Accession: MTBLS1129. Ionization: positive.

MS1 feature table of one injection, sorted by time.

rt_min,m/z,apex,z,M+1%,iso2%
3.70,775.483,2.4e4,2,68,-
3.70,517.326,1.2e4,3,68,-
3.70,777.961,1.0e4,1,33,-
3.70,518.976,5.6e3,3,75,-
3.71,218.151,5.1e3,-,-,-
3.72,537.679,4.2e4,3,83,-
3.72,539.326,3.1e4,3,74,-
3.72,797.497,2.2e4,2,74,-
3.72,532.001,1.3e4,3,79,-
3.72,540.981,9.3e3,-,-,-
3.72,799.973,9.2e3,2,75,-
3.72,279.092,7.2e3,-,-,-
3.72,533.648,6.3e3,3,75,-
3.72,538.975,4.5e3,-,-,-
3.72,539.659,2.3e4,-,-,-
3.72,232.927,6.9e3,-,-,-
3.73,595.348,4.4e3,-,-,-
3.73,552.353,4.6e4,3,82,-
3.73,554.004,3.1e4,3,83,-
3.73,819.507,1.9e4,2,74,-
3.73,546.677,1.1e4,-,-,-
3.73,821.988,9.6e3,2,76,-
3.74,548.328,5.3e3,-,-,-
3.74,215.092,4.5e3,-,-,-
3.75,567.030,5.0e4,3,82,-
3.75,841.522,1.7e4,2,86,-
3.75,561.353,1.1e4,3,77,-
3.75,312.217,5.0e3,-,-,-
3.75,563.004,5.0e3,3,78,-
3.75,568.679,3.4e4,3,81,-
3.75,570.672,8.6e3,-,-,-
3.75,844.003,8.6e3,2,85,-
3.76,866.012,7.6e3,2,89,-
3.77,581.702,5.0e4,3,91,-
3.77,583.354,3.1e4,3,93,-
3.77,863.534,1.6e4,2,83,-
3.77,576.030,9.6e3,3,100,-
3.77,853.458,9.1e3,-,-,-
3.77,893.245,6.3e3,-,-,-
3.77,789.086,6.2e3,-,-,-
3.77,773.168,5.2e3,2,56,-
3.77,921.277,4.6e3,-,-,-
3.78,914.297,7.4e4,-,-,-
3.78,761.744,6.8e4,3,113,-
3.78,913.890,6.6e4,1,18,-
3.78,762.252,5.3e4,-,-,-
3.78,914.495,4.9e4,-,-,-
3.78,598.031,3.0e4,3,81,-
3.78,914.694,2.7e4,-,-,-
3.78,761.581,2.7e4,1,56,-
3.78,913.691,2.2e4,-,-,-
3.78,768.237,1.8e4,1,13,-
3.78,921.684,1.6e4,1,11,-
3.78,768.070,1.6e4,3,103,-
3.78,921.884,1.3e4,-,-,-
3.78,921.482,1.1e4,1,29,-
3.78,922.084,1.0e4,-,-,-
3.78,658.778,7.6e3,-,-,-
3.78,658.633,7.5e3,-,-,-
3.78,853.658,7.4e3,-,-,-
3.78,888.025,7.3e3,2,82,-
3.78,918.489,7.2e3,-,-,-
3.78,853.258,6.5e3,-,-,-
3.78,892.993,6.1e3,2,65,-
3.78,946.705,6.0e3,-,-,-
3.78,946.502,6.0e3,-,-,-
3.78,918.687,5.8e3,-,-,-
3.78,767.905,5.7e3,1,73,-
3.78,765.410,5.6e3,3,135,-
3.78,788.926,5.6e3,-,-,-
3.78,658.493,5.5e3,-,-,-
3.78,653.212,5.4e3,-,-,-
3.78,922.281,5.4e3,-,-,-
3.78,653.357,4.8e3,-,-,-
3.78,658.925,4.7e3,-,-,-
3.78,946.301,4.6e3,-,-,-
3.78,596.379,4.4e4,3,94,-
3.78,885.549,1.4e4,2,96,-
3.78,768.569,1.0e4,-,-,-
3.78,590.703,9.6e3,3,88,-
3.78,599.686,8.2e3,3,88,-
3.78,765.581,6.6e3,3,84,-
3.78,918.287,4.6e3,-,-,-
3.78,929.476,4.4e3,-,-,-
3.79,385.147,1.5e4,1,15,-
3.79,611.057,4.5e4,3,91,-
3.79,612.708,2.7e4,3,90,-
3.79,907.562,1.5e4,2,87,-
3.79,605.379,7.7e3,3,99,-
3.79,910.039,7.1e3,2,82,-
3.79,464.287,5.3e3,-,-,-
3.79,459.778,4.8e3,-,-,-
3.79,236.999,4.7e3,-,-,-
3.80,614.358,8.4e3,-,-,-
3.80,614.703,8.2e3,-,-,-
3.80,464.039,6.3e3,2,43,-
3.80,208.943,4.5e3,-,-,-
3.81,625.732,4.6e4,3,79,-
3.81,627.381,2.8e4,3,86,-
3.81,929.576,1.3e4,2,90,-
3.81,475.043,1.2e4,2,38,-
3.81,475.292,9.3e3,-,-,-
3.81,620.053,8.7e3,-,-,-
3.81,473.804,7.9e3,2,52,-
3.81,474.057,7.0e3,-,-,-
3.81,469.549,6.7e3,2,42,-
3.81,932.056,6.5e3,2,90,-
3.81,469.800,5.6e3,-,-,-
3.81,470.786,5.6e3,2,47,-
3.81,620.722,5.0e3,-,-,-
3.82,239.966,7.7e3,-,-,-
3.82,471.040,5.2e3,-,-,-
3.82,204.174,4.9e3,-,-,-
3.82,167.012,1.3e4,-,-,-
3.82,758.568,1.3e4,1,44,-
3.83,640.405,3.6e4,3,103,-
3.83,642.059,2.4e4,3,98,-
3.83,486.049,1.5e4,2,48,-
3.83,486.301,1.4e4,-,-,-
3.83,951.588,1.3e4,2,94,-
3.83,484.814,1.1e4,2,52,-
3.83,485.066,1.1e4,-,-,-
3.83,844.252,9.1e3,-,-,-
3.83,844.454,8.8e3,-,-,-
3.83,634.730,7.6e3,3,103,-
3.83,954.068,7.1e3,2,103,-
3.83,481.793,6.7e3,2,55,-
3.83,141.000,6.7e3,-,-,-
3.83,480.810,6.7e3,-,-,-
3.83,844.652,6.4e3,-,-,-
3.83,844.050,8.1e3,-,-,-
3.83,480.558,7.4e3,2,53,-
3.83,482.049,5.1e3,-,-,-
3.84,655.081,3.7e4,3,95,-
3.84,656.731,2.3e4,3,93,-
3.84,497.056,1.7e4,2,47,-
3.84,497.309,1.6e4,-,-,-
3.84,495.818,1.5e4,2,46,-
3.84,496.070,1.4e4,-,-,-
3.84,491.562,8.2e3,-,-,-
3.84,491.814,8.0e3,-,-,-
3.84,158.961,6.9e3,-,-,-
3.84,492.801,6.6e3,2,69,-
3.84,493.056,6.5e3,-,-,-
3.84,649.403,5.5e3,3,124,-
3.84,398.762,5.0e3,2,50,-
3.84,498.297,8.3e3,-,-,-
3.84,976.074,6.1e3,2,81,-
3.85,973.607,1.0e4,2,109,-
3.85,669.757,3.3e4,3,103,-
3.85,671.408,2.2e4,3,100,-
3.85,508.064,2.1e4,2,55,-
3.85,508.314,1.9e4,-,-,-
3.85,507.077,1.8e4,-,-,-
3.85,506.827,1.6e4,2,68,-
3.85,995.617,1.1e4,2,95,-
3.85,509.307,9.6e3,-,-,-
3.85,509.556,9.0e3,-,-,-
3.85,502.571,8.5e3,2,56,-
3.85,502.819,8.2e3,-,-,-
3.85,503.806,7.5e3,2,54,-
3.85,504.059,7.3e3,-,-,-
3.85,998.092,7.0e3,2,92,-
3.85,507.578,4.5e3,-,-,-
3.86,152.061,5.7e4,1,11,-
3.86,166.076,2.2e4,-,-,-
3.86,163.053,5.6e3,-,-,-
3.86,684.431,3.1e4,3,96,-
3.86,519.068,2.6e4,2,56,-
3.86,519.320,2.4e4,-,-,-
3.86,517.834,2.2e4,2,58,-
3.86,518.084,2.1e4,-,-,-
3.86,686.081,1.9e4,3,104,-
3.86,256.168,1.1e4,-,-,-
3.86,520.309,1.1e4,2,53,-
3.86,513.576,9.6e3,2,48,-
3.86,513.826,8.9e3,-,-,-
3.86,515.064,7.2e3,-,-,-
3.86,688.073,6.4e3,-,-,-
3.86,678.752,5.8e3,3,98,-
3.86,518.583,5.7e3,-,-,-
3.86,519.821,4.8e3,-,-,-
3.87,530.081,2.7e4,2,62,-
3.87,526.070,7.4e3,-,-,-
3.88,529.092,2.9e4,-,-,-
3.88,530.327,2.8e4,-,-,-
3.88,528.838,2.7e4,2,65,-
3.88,699.107,2.6e4,3,106,-
3.88,530.076,2.6e4,2,64,-
3.88,130.967,2.0e4,-,-,-
3.88,700.758,1.7e4,3,107,-
3.88,531.571,1.5e4,-,-,-
3.88,531.316,1.3e4,-,-,-
3.88,524.834,1.1e4,-,-,-
3.88,524.583,1.0e4,2,53,-
3.88,525.820,7.8e3,-,-,-
3.88,530.828,6.9e3,-,-,-
3.88,529.591,6.6e3,-,-,-
3.88,702.753,6.2e3,-,-,-
3.88,124.086,5.3e3,-,-,-
3.89,540.096,3.5e4,-,-,-
3.89,541.333,3.3e4,-,-,-
3.89,539.847,3.3e4,2,64,-
3.89,541.085,3.1e4,2,58,-
3.89,713.781,2.9e4,3,101,-
3.89,715.432,1.8e4,3,99,-
3.89,542.573,1.4e4,-,-,-
3.89,535.837,1.2e4,-,-,-
3.89,540.599,1.0e4,-,-,-
3.89,535.587,9.5e3,2,66,-
3.89,537.076,8.0e3,-,-,-
3.89,541.837,7.3e3,-,-,-
3.89,537.330,4.7e3,-,-,-
3.89,708.439,4.5e3,3,82,-
3.89,717.085,5.8e3,-,-,-
3.90,551.103,4.1e4,-,-,-
3.90,552.340,3.8e4,-,-,-
3.90,550.853,3.6e4,2,70,-
3.90,552.089,3.5e4,2,68,-
3.90,728.456,2.5e4,3,106,-
3.90,730.108,1.6e4,3,100,-
3.90,553.582,1.5e4,-,-,-
3.90,551.604,1.1e4,-,-,-
3.90,546.848,1.1e4,-,-,-
3.90,546.594,1.1e4,2,69,-
3.90,547.831,8.8e3,2,61,-
3.90,552.843,8.6e3,-,-,-
3.90,538.329,5.1e3,-,-,-
3.90,554.568,4.5e3,-,-,-
3.90,553.330,1.6e4,-,-,-
3.90,279.092,7.3e3,-,-,-
3.90,732.098,4.8e3,-,-,-
3.90,722.785,4.5e3,3,93,-
3.91,562.110,4.9e4,-,-,-
3.91,563.348,4.2e4,-,-,-
3.91,561.858,4.1e4,2,68,-
3.91,563.097,4.1e4,2,64,-
3.91,743.132,2.3e4,3,117,-
3.91,744.784,1.5e4,3,101,-
3.91,557.853,1.3e4,-,-,-
3.91,562.612,1.2e4,-,-,-
3.91,557.601,1.1e4,2,61,-
3.91,563.848,1.1e4,-,-,-
3.91,558.838,7.9e3,2,82,-
3.91,578.588,6.0e3,-,-,-
3.91,564.840,1.0e4,-,-,-
3.91,559.092,8.1e3,-,-,-
3.91,565.825,5.5e3,-,-,-
3.91,565.573,4.9e3,2,61,-
3.92,573.118,5.4e4,-,-,-
3.92,574.353,5.2e4,-,-,-
3.92,572.864,5.0e4,2,76,-
3.92,574.106,4.5e4,2,73,-
3.92,575.599,2.3e4,-,-,-
3.92,757.806,2.2e4,3,111,-
3.92,575.345,2.0e4,2,77,-
3.92,759.460,1.6e4,3,100,-
3.92,573.617,1.5e4,-,-,-
3.92,568.858,1.4e4,-,-,-
3.92,574.854,1.4e4,-,-,-
3.92,568.608,1.1e4,2,70,-
3.92,570.097,1.0e4,1,37,-
3.92,569.850,9.4e3,2,68,-
3.92,758.811,7.8e3,-,-,-
3.92,589.843,6.1e3,-,-,-
3.92,560.343,5.2e3,-,-,-
3.92,576.098,4.9e3,-,-,-
3.93,576.580,6.5e3,2,66,-
3.93,576.832,6.0e3,-,-,-
3.93,761.450,5.9e3,-,-,-
3.93,784.584,5.9e3,-,-,-
3.93,584.123,7.0e4,-,-,-
3.93,585.360,6.4e4,-,-,-
3.93,583.873,5.1e4,2,76,-
3.93,585.112,5.1e4,2,76,-
3.93,772.485,2.4e4,3,127,-
3.93,586.354,2.2e4,2,61,-
3.93,579.867,1.7e4,-,-,-
3.93,584.625,1.7e4,-,-,-
3.93,585.862,1.6e4,-,-,-
3.93,579.612,1.3e4,2,76,-
3.93,580.852,9.4e3,2,67,-
3.93,571.347,5.9e3,-,-,-
3.93,600.607,5.4e3,-,-,-
3.93,776.453,4.6e3,-,-,-
3.94,774.131,1.5e4,3,115,-
3.94,581.102,9.7e3,1,42,-
3.94,587.838,7.0e3,-,-,-
3.94,587.585,5.6e3,2,63,-
3.94,596.367,7.0e4,-,-,-
3.94,594.878,6.0e4,2,83,-
3.94,596.117,5.9e4,2,70,-
3.94,787.157,2.5e4,3,115,-
3.94,595.631,2.0e4,-,-,-
3.94,596.869,1.9e4,-,-,-
3.94,590.872,1.7e4,-,-,-
3.94,788.812,1.5e4,3,123,-
3.94,590.619,1.5e4,2,79,-
3.94,760.582,1.3e4,-,-,-
3.94,592.110,1.1e4,-,-,-
3.94,701.650,9.8e3,-,-,-
3.94,591.857,9.1e3,2,87,-
3.94,598.110,6.2e3,-,-,-
3.94,481.488,6.0e3,-,-,-
3.94,790.462,5.9e3,3,95,-
3.94,561.521,5.8e3,-,-,-
3.94,480.498,4.9e3,-,-,-
3.95,597.359,2.4e4,2,71,-
3.95,598.593,7.2e3,2,65,-
3.95,598.843,6.8e3,-,-,-
3.95,611.612,6.8e3,2,57,-
3.95,582.355,6.2e3,-,-,-
3.95,701.397,6.0e3,2,115,-
3.95,480.698,4.6e3,-,-,-
3.95,602.594,4.4e3,-,-,-
3.95,605.884,6.5e4,2,96,-
3.95,607.124,6.3e4,2,78,-
3.95,801.833,2.7e4,3,122,-
3.95,606.636,2.6e4,-,-,-
3.95,607.876,2.2e4,-,-,-
3.95,803.820,2.0e4,-,-,-
3.95,601.877,2.0e4,-,-,-
3.95,601.626,1.6e4,2,80,-
3.95,804.156,1.3e4,-,-,-
3.95,603.115,1.2e4,-,-,-
3.95,602.865,1.0e4,2,64,-
3.95,490.499,1.0e4,-,-,-
3.95,622.863,8.1e3,2,80,-
3.95,490.296,7.8e3,-,-,-
3.95,622.612,7.0e3,2,62,-
3.95,609.601,6.9e3,2,61,-
3.95,804.486,6.6e3,-,-,-
3.95,485.896,6.5e3,-,-,-
3.95,609.120,6.4e3,-,-,-
3.95,489.709,5.7e3,-,-,-
3.95,488.517,5.1e3,-,-,-
3.96,608.369,2.8e4,-,-,-
3.96,489.503,1.1e4,-,-,-
3.96,489.303,1.1e4,-,-,-
3.96,609.850,8.1e3,-,-,-
3.96,593.361,7.1e3,-,-,-
3.96,497.521,7.0e3,-,-,-
3.96,805.136,5.2e3,3,141,-
3.96,785.583,4.8e3,-,-,-
3.96,593.111,4.6e3,-,-,-
3.96,589.108,4.4e3,-,-,-
3.96,617.643,3.6e4,-,-,-
3.96,619.376,3.2e4,-,-,-
3.96,816.508,3.2e4,3,144,-
3.96,618.882,3.1e4,-,-,-
3.96,612.887,2.6e4,-,-,-
3.96,818.158,2.1e4,3,120,-
3.96,498.311,2.1e4,-,-,-
3.96,498.107,1.7e4,-,-,-
3.96,613.136,1.5e4,-,-,-
3.96,499.101,1.3e4,1,47,-
3.96,494.705,1.1e4,-,-,-
3.96,494.904,1.1e4,-,-,-
3.96,497.321,1.1e4,-,-,-
3.96,614.372,8.7e3,-,-,-
3.96,499.506,8.7e3,-,-,-
3.96,497.120,8.2e3,-,-,-
3.96,495.106,7.4e3,-,-,-
3.96,495.898,7.1e3,-,-,-
3.96,613.387,6.4e3,-,-,-
3.96,493.714,6.1e3,-,-,-
3.96,498.716,5.2e3,-,-,-
3.96,604.620,4.8e3,-,-,-
3.96,600.114,4.5e3,-,-,-
3.97,818.164,2.0e4,3,125,-
3.97,499.303,1.3e4,-,-,-
3.97,498.513,1.2e4,-,-,-
3.97,614.121,1.1e4,1,50,-
3.97,620.858,9.7e3,-,-,-
3.97,620.608,9.4e3,2,65,-
3.97,507.521,8.3e3,-,-,-
3.97,502.921,8.1e3,-,-,-
3.97,493.914,7.0e3,-,-,-
3.97,634.366,6.7e3,-,-,-
3.97,819.821,6.2e3,3,158,-
3.97,611.371,5.0e3,-,-,-
3.97,498.883,4.9e3,-,-,-
3.97,622.108,4.9e3,-,-,-
3.97,624.610,4.9e3,-,-,-
3.97,628.653,4.5e4,-,-,-
3.97,831.184,4.0e4,3,128,-
3.97,630.380,3.7e4,2,80,-
3.97,507.116,3.3e4,-,-,-
3.97,629.889,3.1e4,-,-,-
3.97,623.890,3.0e4,-,-,-
3.97,506.916,2.9e4,-,-,-
3.97,832.839,2.4e4,3,132,-
3.97,508.110,2.3e4,1,40,-
3.97,507.908,2.2e4,-,-,-
3.97,623.636,2.1e4,-,-,-
3.97,507.317,2.1e4,-,-,-
3.97,506.126,2.1e4,-,-,-
3.97,503.711,1.8e4,-,-,-
3.97,624.146,1.7e4,-,-,-
3.97,505.926,1.6e4,-,-,-
